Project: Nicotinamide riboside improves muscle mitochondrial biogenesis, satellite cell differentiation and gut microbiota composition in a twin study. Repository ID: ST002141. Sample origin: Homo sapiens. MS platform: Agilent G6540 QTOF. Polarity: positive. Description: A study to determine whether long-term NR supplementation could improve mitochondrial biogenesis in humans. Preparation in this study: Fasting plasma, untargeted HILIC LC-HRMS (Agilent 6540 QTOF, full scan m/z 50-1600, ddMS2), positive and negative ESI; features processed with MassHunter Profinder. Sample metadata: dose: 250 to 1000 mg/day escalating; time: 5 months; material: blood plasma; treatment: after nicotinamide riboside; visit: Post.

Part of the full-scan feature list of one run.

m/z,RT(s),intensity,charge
428.336,607,6.1e2,-
179.126,607,6.0e2,-
393.289,607,5.0e2,-
157.133,607,4.4e2,-
226.161,608,6.9e2,-
182.138,608,3.9e2,-
142.097,609,8.7e2,-
150.112,609,8.0e2,-
199.131,609,6.5e2,-
139.049,609,4.8e2,-
209.135,609,4.7e2,-
284.294,609,4.3e2,-
182.985,609,1.7e3,-
312.239,609,3.7e2,-
340.349,610,5.0e2,-
271.918,610,4.4e2,-
153.102,610,3.9e2,-
227.174,610,8.1e2,-
143.117,610,6.5e2,-
196.125,611,6.1e2,-
310.311,611,4.5e2,-
424.360,612,4.6e2,-
111.055,612,4.6e2,-
195.184,612,5.7e2,-
156.113,612,3.9e2,-
358.368,613,4.7e2,-
393.294,613,3.9e2,-
281.196,614,6.6e2,-
123.084,614,8.5e2,-
208.132,614,7.5e2,-
251.185,615,8.1e2,-
296.216,615,4.8e2,-
614.475,615,4.1e2,-
565.566,615,4.0e2,-
369.381,616,5.8e2,-
193.931,616,4.3e2,-
340.353,617,4.1e2,-
105.954,617,1.1e3,-
212.148,617,9.7e2,-
145.076,617,6.4e2,-
